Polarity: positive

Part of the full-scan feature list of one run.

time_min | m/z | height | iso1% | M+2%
2.67 | 988.711 | 5.2e3 | - | -
2.67 | 995.902 | 5.0e3 | - | -
2.68 | 687.319 | 2.7e4 | 78 | -
2.68 | 667.594 | 1.9e4 | - | -
2.68 | 676.578 | 9.4e3 | - | -
2.68 | 471.202 | 8.5e3 | 82 | -
2.68 | 888.784 | 8.4e3 | 136 | -
2.68 | 272.936 | 7.1e3 | - | -
2.68 | 469.010 | 1.7e4 | - | -
2.68 | 474.254 | 1.1e4 | - | -
2.68 | 624.671 | 7.2e3 | 94 | -
2.69 | 537.612 | 2.1e4 | 85 | -
2.69 | 409.724 | 2.0e4 | 43 | -
2.69 | 672.350 | 1.8e4 | 77 | -
2.69 | 468.760 | 1.6e4 | 56 | -
2.69 | 628.838 | 7.9e3 | - | -
2.69 | 413.712 | 7.8e3 | - | -
2.69 | 550.942 | 7.4e3 | 108 | -
2.69 | 569.249 | 7.3e3 | 62 | -
2.69 | 413.960 | 6.7e3 | - | -
2.69 | 450.251 | 6.5e3 | - | -
2.69 | 433.192 | 6.4e3 | - | -
2.69 | 377.145 | 5.6e3 | - | -
2.69 | 629.329 | 5.6e3 | - | -
2.69 | 825.895 | 5.2e3 | 65 | -
2.69 | 556.266 | 4.0e4 | 80 | -
2.69 | 617.359 | 2.9e4 | - | -
2.69 | 418.205 | 1.1e4 | - | -
2.69 | 426.936 | 9.0e3 | - | -
2.69 | 833.892 | 8.6e3 | 91 | -
2.69 | 578.315 | 7.5e3 | - | -
2.69 | 427.187 | 7.5e3 | - | -
2.69 | 215.125 | 7.2e3 | - | -
2.69 | 450.502 | 6.6e3 | - | -
2.69 | 239.969 | 6.5e3 | - | -
2.69 | 605.312 | 4.9e3 | 90 | -
2.70 | 147.091 | 1.4e4 | 15 | -
2.70 | 830.405 | 8.6e3 | - | -
2.70 | 830.200 | 8.0e3 | - | -
2.70 | 462.907 | 7.3e3 | 49 | -
2.70 | 413.456 | 6.6e3 | - | -
2.70 | 575.300 | 5.5e3 | - | -
2.70 | 686.357 | 5.4e3 | - | -
2.70 | 777.633 | 3.8e4 | 153 | -
2.70 | 446.236 | 1.2e4 | - | -
2.70 | 957.953 | 1.1e4 | - | -
2.70 | 504.585 | 8.6e3 | - | -
2.70 | 407.187 | 8.4e3 | - | -
2.70 | 373.843 | 8.2e3 | 60 | -
2.70 | 830.603 | 6.5e3 | - | -
2.70 | 630.100 | 6.3e3 | - | -
2.70 | 787.121 | 6.3e3 | 43 | -
2.70 | 792.988 | 5.5e3 | - | -
2.71 | 948.959 | 2.3e4 | - | -
2.71 | 766.568 | 2.2e4 | - | -
2.71 | 766.364 | 2.1e4 | - | -
2.71 | 947.959 | 2.1e4 | - | -
2.71 | 437.866 | 2.0e4 | 72 | -
2.71 | 766.762 | 1.6e4 | - | -
2.71 | 766.964 | 1.2e4 | - | -
2.71 | 787.369 | 1.1e4 | 57 | -
2.71 | 766.158 | 1.1e4 | 63 | -
2.71 | 957.701 | 9.6e3 | 92 | -
2.71 | 328.654 | 9.2e3 | - | -
2.71 | 793.386 | 7.4e3 | - | -
2.71 | 220.063 | 6.0e3 | - | -
2.71 | 638.804 | 5.8e3 | - | -
2.71 | 328.905 | 5.7e3 | - | -
2.71 | 763.162 | 5.6e3 | - | -
2.71 | 393.757 | 5.5e3 | - | -
2.71 | 330.204 | 5.4e3 | - | -
2.72 | 302.142 | 9.4e3 | - | -
2.72 | 478.901 | 6.6e3 | - | -
2.72 | 583.899 | 6.5e3 | - | -
2.72 | 486.756 | 6.4e3 | - | -
2.72 | 632.828 | 6.3e3 | 77 | -
2.72 | 573.306 | 3.0e4 | 61 | -
2.72 | 516.308 | 2.1e4 | 49 | -
2.72 | 465.921 | 1.7e4 | 65 | -
2.72 | 698.369 | 1.5e4 | 80 | -
2.72 | 511.760 | 1.2e4 | - | -
2.72 | 511.510 | 1.0e4 | 80 | -
2.72 | 583.702 | 9.1e3 | - | -
2.72 | 486.588 | 8.9e3 | 64 | -
2.72 | 364.187 | 5.9e3 | - | -
2.72 | 681.675 | 5.9e3 | 102 | -
2.72 | 583.500 | 5.3e3 | - | -
2.73 | 578.804 | 1.4e4 | 70 | -
2.73 | 524.607 | 9.6e3 | 83 | -
2.73 | 272.933 | 7.9e3 | - | -
2.73 | 405.173 | 5.4e3 | - | -
2.73 | 403.206 | 5.3e3 | - | -
2.73 | 491.934 | 1.8e4 | 79 | -
2.73 | 622.799 | 1.6e4 | 63 | -
2.73 | 737.391 | 6.6e3 | 80 | -
2.74 | 394.877 | 2.6e4 | 58 | -
2.74 | 332.217 | 1.7e4 | - | -
2.74 | 591.809 | 9.8e3 | - | -
2.74 | 339.695 | 8.6e3 | 31 | -
2.74 | 524.616 | 6.8e3 | - | -
